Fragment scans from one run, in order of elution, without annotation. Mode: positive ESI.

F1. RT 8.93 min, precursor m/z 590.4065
99.077[28]
111.119[49]
117.092[59]
175.136[30]
186.126[39]
214.154[51]
232.097[37]
254.054[41]
286.000[34]
291.203[30]
302.701[52]
310.312[100]
311.290[48]
313.195[58]
327.334[63]
384.755[44]
499.246[41]
534.462[38]
576.183[42]
588.384[77]
588.635[32]
588.894[58]

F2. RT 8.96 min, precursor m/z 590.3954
81.032[18]
117.089[16]
157.103[9]
175.130[11]
186.112[11]
215.143[9]
234.177[14]
267.145[15]
310.310[56]
341.654[9]
349.265[10]
349.300[10]
418.286[9]
424.725[9]
441.653[16]
469.375[9]
487.292[13]
587.408[19]
587.550[20]
588.390[15]
588.561[21]
590.399[100]

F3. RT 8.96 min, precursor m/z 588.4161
81.027[46]
99.080[77]
117.092[58]
140.078[32]
146.112[31]
151.084[30]
173.096[36]
175.133[31]
215.146[43]
233.169[33]
254.048[30]
267.176[49]
271.126[40]
282.278[32]
355.068[31]
429.234[49]
429.281[44]
475.189[31]
491.318[30]
585.389[100]
585.466[30]
586.398[58]

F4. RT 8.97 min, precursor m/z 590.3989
81.033[21]
101.093[12]
115.108[12]
117.088[23]
175.131[22]
186.120[11]
206.138[14]
215.151[27]
237.187[11]
280.178[12]
310.312[29]
311.217[15]
315.228[16]
355.059[14]
441.301[12]
524.747[12]
531.260[23]
532.278[11]
587.407[17]
587.547[13]
588.558[25]
590.401[100]

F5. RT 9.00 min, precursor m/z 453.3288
82.945[7]
98.983[13]
116.992[5]
152.007[12]
187.033[60]
226.142[5]
228.061[7]
267.160[9]
399.170[5]
435.338[7]
436.423[7]
438.536[7]
447.295[6]
453.335[100]

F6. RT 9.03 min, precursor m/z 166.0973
84.045[5]
98.948[2]
120.085[4]
124.058[3]
124.085[57]
125.067[2]
125.083[3]
127.135[2]
137.083[3]
148.087[4]
166.095[100]

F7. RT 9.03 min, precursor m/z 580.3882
81.030[13]
99.079[13]
110.080[8]
148.045[6]
215.145[10]
233.171[9]
242.186[7]
244.163[7]
255.223[15]
271.149[7]
273.179[6]
280.253[7]
282.281[8]
310.312[7]
324.292[13]
341.310[9]
438.789[9]
497.334[7]
553.369[7]
577.526[10]
577.919[8]
580.389[100]

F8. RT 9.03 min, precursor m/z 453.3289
181.945[6]
187.034[83]
188.042[12]
277.222[4]
284.812[6]
290.828[7]
308.846[6]
368.236[4]
435.358[6]
436.360[4]
453.334[100]

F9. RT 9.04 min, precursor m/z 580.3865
98.983[18]
99.078[8]
117.088[20]
148.081[9]
175.130[8]
227.198[8]
244.169[28]
255.235[8]
281.293[9]
282.283[17]
283.285[11]
291.212[9]
324.297[11]
342.316[10]
496.830[8]
503.322[8]
516.283[9]
535.520[11]
564.563[8]
566.599[8]
578.397[12]
580.390[100]

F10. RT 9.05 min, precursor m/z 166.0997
83.058[4]
84.043[11]
124.063[3]
124.085[57]
125.066[4]
125.087[2]
126.064[3]
149.087[3]
150.061[2]
166.096[100]

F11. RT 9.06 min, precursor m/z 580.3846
117.090[15]
138.136[9]
173.132[12]
186.121[15]
227.199[10]
233.172[9]
247.838[14]
273.186[11]
279.180[9]
282.279[19]
296.254[14]
310.306[11]
323.303[10]
341.316[19]
418.293[12]
421.325[11]
435.368[9]
438.297[9]
466.013[10]
563.536[10]
578.426[20]
580.386[100]

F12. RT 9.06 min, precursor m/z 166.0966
83.058[7]
84.041[10]
124.084[97]
125.065[4]
125.082[9]
126.071[3]
166.096[100]

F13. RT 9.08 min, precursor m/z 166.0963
84.042[13]
123.009[3]
124.086[60]
125.067[7]
148.084[6]
149.069[2]
166.096[100]

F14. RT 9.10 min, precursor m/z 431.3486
80.974[5]
98.983[65]
137.058[7]
151.077[7]
165.091[18]
167.069[37]
177.094[7]
179.071[6]
191.100[5]
193.087[5]
207.097[9]
221.123[7]
230.181[6]
231.133[7]
235.129[8]
265.107[5]
333.248[8]
362.991[5]
429.284[5]
429.336[6]
429.375[7]
431.348[100]

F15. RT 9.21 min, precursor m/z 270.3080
85.099[85]
123.082[90]
148.093[100]
191.170[44]
201.073[59]
210.149[46]
227.122[56]

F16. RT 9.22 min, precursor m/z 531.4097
81.069[7]
101.069[100]
102.080[6]
102.123[5]
108.084[6]
168.919[4]
190.899[10]
198.912[5]
207.099[4]
220.069[8]
231.131[7]
249.230[5]
267.167[5]
360.975[3]
365.188[4]
367.342[3]
387.034[4]
413.329[4]
431.365[13]
445.458[5]
465.122[7]
529.378[16]

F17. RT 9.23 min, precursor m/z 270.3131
85.099[18]
147.075[5]
148.086[4]
157.060[7]
179.139[8]
210.094[4]
228.097[5]
229.118[4]
230.143[6]
242.124[5]
251.221[5]
270.315[100]

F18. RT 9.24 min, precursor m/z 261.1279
192.056[10]
195.134[8]
201.043[11]
202.034[8]
207.870[5]
215.097[5]
216.091[7]
217.111[6]
218.152[6]
220.162[9]
242.088[6]
261.127[100]

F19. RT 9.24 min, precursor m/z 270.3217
85.098[97]
156.008[60]
172.098[97]
205.162[63]
211.093[80]
223.114[57]
226.249[73]
227.150[100]
227.262[93]
230.142[90]
231.121[83]
251.198[87]

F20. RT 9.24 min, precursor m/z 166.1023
80.948[4]
84.043[9]
121.001[3]
123.074[3]
124.086[100]
125.074[11]
148.085[5]
149.074[5]

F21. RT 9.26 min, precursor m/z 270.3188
85.102[57]
148.082[100]
175.111[70]
189.114[59]
225.113[59]
230.138[59]

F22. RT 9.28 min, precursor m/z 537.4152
101.072[10]
140.069[5]
145.094[5]
146.011[5]
165.121[5]
180.895[5]
193.114[6]
199.153[8]
213.012[5]
270.271[5]
281.300[11]
282.278[43]
298.250[5]
299.314[14]
300.305[5]
311.275[5]
371.077[6]
415.192[5]
435.258[5]
479.336[8]
521.466[7]
537.409[100]

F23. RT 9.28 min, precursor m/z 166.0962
83.057[3]
84.042[7]
85.036[2]
124.086[62]
125.068[3]
125.090[4]
137.071[3]
148.087[2]
149.072[2]
166.095[100]

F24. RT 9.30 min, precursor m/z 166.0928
83.058[3]
84.042[4]
86.048[1]
123.089[3]
124.085[48]
125.080[1]
126.056[2]
139.071[1]
148.085[3]
166.096[100]

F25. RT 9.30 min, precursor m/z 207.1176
83.060[6]
84.038[7]
96.079[5]
123.037[5]
124.084[12]
125.091[8]
147.088[12]
148.051[5]
148.084[17]
150.063[15]
165.113[54]
166.095[8]
166.117[12]
190.097[5]
207.121[100]

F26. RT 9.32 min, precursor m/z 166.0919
84.044[6]
123.087[5]
124.084[100]
125.087[12]
148.084[3]
149.066[2]
149.082[3]
150.061[2]

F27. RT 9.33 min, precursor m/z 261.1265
221.057[7]
261.128[100]

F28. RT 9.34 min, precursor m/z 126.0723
84.041[100]
85.037[57]
124.056[41]
124.083[76]

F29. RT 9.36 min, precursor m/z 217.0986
127.028[94]
134.087[100]
200.064[53]
200.112[59]

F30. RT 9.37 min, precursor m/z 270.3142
80.947[3]
85.100[4]
127.007[4]
148.076[3]
171.085[4]
179.089[3]
230.139[3]
254.253[3]
270.313[100]

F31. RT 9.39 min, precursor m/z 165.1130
83.058[12]
84.042[8]
96.057[5]
107.083[7]
123.077[6]
124.084[100]
125.068[6]
148.083[12]
149.063[7]

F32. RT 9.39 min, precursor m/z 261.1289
173.111[6]
175.036[7]
181.188[4]
201.093[5]
230.125[3]
261.129[100]

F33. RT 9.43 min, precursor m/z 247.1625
80.947[8]
124.085[100]
148.086[17]
153.075[8]
164.140[8]
176.116[7]
178.121[5]
189.110[9]
206.094[8]
206.227[8]
207.122[7]
247.162[30]

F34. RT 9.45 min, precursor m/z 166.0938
84.045[5]
107.060[2]
109.036[3]
124.086[67]
125.078[4]
137.094[2]
148.084[10]
149.102[2]
150.125[2]
166.096[100]

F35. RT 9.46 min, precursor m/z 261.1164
87.043[69]
118.949[100]
123.044[62]
147.063[67]
217.066[60]

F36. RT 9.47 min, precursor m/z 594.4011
175.095[7]
175.130[5]
194.045[5]
211.043[5]
213.978[8]
214.135[6]
227.191[6]
229.141[6]
293.198[5]
310.306[27]
310.345[8]
327.344[6]
384.736[6]
488.982[6]
534.447[5]
566.080[7]
576.600[5]
586.677[7]
591.402[9]
592.393[9]
592.435[13]
594.405[100]

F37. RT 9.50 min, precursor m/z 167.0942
84.043[5]
111.060[3]
120.082[4]
123.086[3]
124.085[100]
125.089[8]
126.071[8]
150.061[5]
150.100[5]
167.096[34]

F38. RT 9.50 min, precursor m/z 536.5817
85.097[9]
101.073[12]
102.072[8]
163.070[8]
255.142[8]
280.264[8]
281.137[11]
281.289[16]
282.277[41]
284.295[19]
301.207[9]
354.366[8]
367.111[8]
426.461[8]
453.334[7]
477.002[8]
487.807[8]
497.293[9]
519.152[9]
533.366[19]
534.354[20]
536.577[100]

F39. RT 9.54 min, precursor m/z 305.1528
91.054[11]
166.097[6]
170.031[4]
175.053[4]
212.232[13]
213.233[6]
238.945[6]
258.014[6]
288.072[4]
288.133[7]
303.143[11]
303.204[6]
305.155[100]

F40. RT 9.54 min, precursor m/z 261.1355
138.946[100]
175.060[87]
198.184[84]
209.982[75]
219.127[72]
242.165[100]
244.121[87]

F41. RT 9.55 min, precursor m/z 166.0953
83.059[4]
84.043[11]
85.036[3]
107.058[2]
122.081[2]
123.092[3]
124.086[98]
125.067[12]
125.086[8]
137.106[3]
138.101[3]
148.085[5]
166.094[100]

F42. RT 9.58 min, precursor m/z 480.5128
89.059[5]
98.984[8]
124.943[8]
190.895[3]
216.926[4]
228.231[7]
243.944[5]
250.124[5]
308.293[4]
311.134[8]
312.139[3]
322.245[3]
336.356[3]
377.043[5]
407.976[6]
421.006[4]
431.354[3]
433.909[5]
466.280[4]
478.327[4]
478.965[3]
480.517[100]

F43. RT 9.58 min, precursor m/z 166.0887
81.040[4]
83.061[7]
84.043[7]
107.059[4]
123.979[4]
124.084[100]
125.080[11]
126.081[3]
140.066[3]
148.086[6]
149.065[3]

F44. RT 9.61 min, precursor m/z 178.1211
91.052[10]
119.049[5]
120.052[3]
121.072[4]
135.087[3]
136.044[3]
137.104[7]
161.064[5]
162.099[3]
178.121[100]

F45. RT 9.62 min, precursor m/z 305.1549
80.946[12]
87.976[6]
91.043[7]
104.006[5]
147.008[5]
165.020[7]
169.043[5]
170.025[8]
212.235[6]
305.154[100]

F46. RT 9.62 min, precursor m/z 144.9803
85.038[14]
87.017[5]
104.041[13]
121.965[100]
123.967[4]
128.049[4]
131.961[30]
133.956[4]
144.983[22]

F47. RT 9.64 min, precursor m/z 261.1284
135.054[6]
148.090[6]
154.147[5]
161.115[4]
177.106[4]
217.873[5]
261.128[100]

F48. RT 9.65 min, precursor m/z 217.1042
80.945[4]
90.974[7]
108.045[5]
134.068[6]
147.116[6]
171.010[4]
173.107[5]
175.098[5]
176.093[8]
188.071[4]
189.099[5]
217.104[100]

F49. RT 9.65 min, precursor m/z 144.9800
85.040[19]
103.047[10]
104.042[22]
108.942[8]
121.965[100]
129.020[5]
131.960[13]
144.980[20]

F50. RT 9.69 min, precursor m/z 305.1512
91.053[24]
101.072[20]
104.007[35]
136.095[27]
158.969[26]
170.021[28]
186.885[40]
190.019[25]
206.151[24]
212.236[100]
219.816[21]
242.014[43]
249.131[18]
303.133[52]

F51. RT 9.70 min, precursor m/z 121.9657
83.057[36]
121.966[100]

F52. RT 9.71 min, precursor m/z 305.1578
80.947[8]
87.975[9]
91.050[3]
101.069[5]
138.112[7]
141.052[4]
155.967[5]
158.975[5]
160.083[6]
168.039[7]
180.074[3]
190.023[5]
202.101[6]
203.094[5]
212.237[6]
261.140[5]
263.114[5]
265.137[4]
302.007[5]
303.139[21]
303.308[6]
305.156[100]

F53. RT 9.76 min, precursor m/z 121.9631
120.080[51]
121.966[100]

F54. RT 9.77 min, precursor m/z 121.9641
115.775[20]
121.964[100]

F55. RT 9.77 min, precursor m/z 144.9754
85.037[5]
103.049[4]
104.035[3]
121.964[100]
122.968[5]
123.960[3]
131.960[39]
133.961[2]

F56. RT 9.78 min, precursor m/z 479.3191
88.045[6]
98.984[19]
107.964[4]
124.933[6]
124.976[7]
166.088[6]
168.075[4]
178.134[5]
187.092[4]
191.064[4]
211.036[4]
254.046[6]
259.095[4]
309.779[6]
342.770[4]
359.217[4]
362.814[4]
378.046[5]
419.171[5]
431.367[5]
477.315[6]
479.322[100]

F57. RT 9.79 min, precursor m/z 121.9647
121.060[21]
121.961[44]
122.072[53]
122.095[100]

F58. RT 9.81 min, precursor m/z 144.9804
85.038[3]
103.953[2]
104.041[9]
121.964[100]
131.958[30]
144.980[32]

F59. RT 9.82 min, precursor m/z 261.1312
90.973[15]
124.085[9]
126.031[18]
217.112[10]
261.129[100]

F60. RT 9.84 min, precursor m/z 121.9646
121.076[10]
121.964[100]
122.069[26]
122.093[34]

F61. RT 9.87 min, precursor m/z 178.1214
91.056[9]
92.056[7]
119.047[10]
120.080[13]
136.084[9]
149.102[6]
150.064[6]
176.120[6]
178.125[100]

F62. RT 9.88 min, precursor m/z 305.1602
91.050[6]
92.085[6]
104.008[4]
113.049[4]
148.017[6]
168.036[12]
176.072[4]
184.138[4]
190.011[7]
200.241[5]
212.231[4]
215.002[3]
227.181[4]
232.180[9]
268.155[4]
303.141[10]
303.208[4]
305.158[100]

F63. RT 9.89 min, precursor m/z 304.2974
91.051[11]
104.000[6]
146.058[4]
146.115[5]
147.009[8]
156.995[7]
168.035[13]
170.843[9]
190.016[6]
191.025[7]
212.233[7]
220.176[4]
232.066[6]
258.006[5]
302.273[7]
304.298[100]

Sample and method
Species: Homo sapiens
Mass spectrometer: maXis impact HD
Study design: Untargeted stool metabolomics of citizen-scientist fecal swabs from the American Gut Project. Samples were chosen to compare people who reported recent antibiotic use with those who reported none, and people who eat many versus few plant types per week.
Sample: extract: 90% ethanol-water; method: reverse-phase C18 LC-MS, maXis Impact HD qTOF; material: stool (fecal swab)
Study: American Gut Phase 1 - Metabolomics
MassIVE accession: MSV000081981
